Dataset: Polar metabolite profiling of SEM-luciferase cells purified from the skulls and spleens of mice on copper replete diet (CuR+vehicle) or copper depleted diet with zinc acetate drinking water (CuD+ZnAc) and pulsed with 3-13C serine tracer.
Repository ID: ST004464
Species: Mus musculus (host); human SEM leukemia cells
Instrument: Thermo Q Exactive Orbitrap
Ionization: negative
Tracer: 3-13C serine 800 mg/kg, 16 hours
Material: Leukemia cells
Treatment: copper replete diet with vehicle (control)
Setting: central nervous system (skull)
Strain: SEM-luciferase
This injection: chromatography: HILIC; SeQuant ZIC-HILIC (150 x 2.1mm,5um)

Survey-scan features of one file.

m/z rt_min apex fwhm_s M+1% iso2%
488.152 2.10 3.6e5 11 - -
514.286 2.10 2.6e5 15 - -
225.114 2.10 2.5e5 18 - -
301.146 2.10 2.3e5 11 - -
315.182 2.10 2.2e5 8 - -
220.148 2.10 2.1e5 14 - -
228.161 2.12 2.4e6 10 19 -
197.997 2.12 1.4e6 10 - -
393.982 2.12 7.6e5 9 - -
315.024 2.12 5.3e5 10 - -
515.176 2.12 4.0e5 21 - -
153.093 2.12 3.1e5 17 - -
341.208 2.12 2.1e5 15 - -
295.899 2.14 1.8e6 8 - -
170.986 2.14 6.9e5 9 - -
346.052 2.14 6.7e5 11 - -
297.896 2.14 5.5e5 6 - -
443.039 2.14 5.2e5 7 - -
413.241 2.14 5.1e5 13 - -
213.016 2.14 4.7e5 8 - -
167.039 2.14 4.6e5 10 - -
375.183 2.14 4.4e5 15 - -
321.002 2.14 3.5e5 6 - -
141.093 2.14 3.5e5 11 - -
497.262 2.14 3.1e5 10 - -
257.140 2.14 3.0e5 10 - -
341.282 2.14 2.7e5 6 - -
231.124 2.14 2.3e5 8 - -
182.989 2.14 1.9e5 8 - -
254.698 2.16 3.7e6 20 - -
167.005 2.16 1.1e6 115 - -
165.041 2.16 1.1e6 16 - -
438.993 2.16 8.6e5 14 - -
185.119 2.16 8.4e5 18 - -
340.189 2.16 7.1e5 8 - -
501.667 2.16 6.9e5 18 52 -
438.103 2.16 5.9e5 9 - -
187.135 2.16 5.5e5 28 - -
312.056 2.16 4.8e5 6 - -
457.267 2.16 4.7e5 16 - -
227.130 2.16 4.7e5 24 - -
175.098 2.16 4.2e5 7 - -
256.156 2.16 4.1e5 13 - -
217.043 2.16 3.7e5 8 - -
154.088 2.16 3.4e5 5 - -
197.119 2.16 3.3e5 14 - -
209.010 2.16 3.1e5 7 - -
170.119 2.16 2.7e5 26 - -
273.135 2.16 2.1e5 10 - -
171.103 2.18 2.4e6 14 12 -
183.103 2.18 1.2e6 9 - -
214.146 2.18 1.1e6 8 - -
241.145 2.18 7.3e5 16 - -
512.209 2.18 5.9e5 5 - -
241.085 2.18 5.5e5 9 - -
369.215 2.18 5.0e5 10 - -
382.552 2.18 4.5e5 18 - -
257.177 2.18 4.2e5 25 - -
199.994 2.18 3.8e5 7 - -
86.025 2.18 2.8e5 41 - -
215.093 2.18 2.2e5 21 - -
400.122 2.20 3.6e6 7 45 -
173.119 2.20 1.8e6 9 - -
662.225 2.20 1.6e6 7 36 -
157.087 2.20 1.3e6 18 - -
85.005 2.20 1.1e6 48 - -
163.077 2.20 1.0e6 29 - -
243.161 2.20 8.0e5 10 - -
845.246 2.20 7.7e5 7 - -
207.013 2.20 6.9e5 110 - -
531.088 2.20 6.8e5 6 - -
145.087 2.20 6.7e5 11 - -
237.125 2.20 5.8e5 43 - -
187.098 2.20 5.2e5 44 - -
199.098 2.20 3.8e5 41 - -
215.130 2.20 3.4e5 49 - -
564.180 2.20 3.4e5 6 - -
348.002 2.20 2.5e5 9 - -
236.094 2.22 1.5e6 9 - -
178.983 2.22 1.0e6 8 - -
149.061 2.22 5.1e5 21 - -
169.088 2.22 5.1e5 28 - -
664.258 2.22 4.7e5 11 - -
167.018 2.22 4.0e5 31 - -
71.889 2.22 3.6e5 13 - -
243.125 2.22 2.9e5 16 - -
135.057 2.24 4.0e6 10 - -
106.041 2.24 3.8e6 9 - -
107.037 2.24 3.2e6 9 - -
132.057 2.24 2.0e6 5 - -
163.063 2.24 1.3e6 6 - -
171.067 2.24 7.7e5 30 - -
134.036 2.24 7.4e5 6 - -
136.052 2.24 7.2e5 10 - -
148.052 2.24 6.5e5 9 - -
159.068 2.24 6.3e5 10 - -
121.041 2.24 5.8e5 11 - -
515.983 2.24 5.3e5 6 - -
120.057 2.24 4.8e5 20 - -
182.038 2.24 3.9e5 11 - -
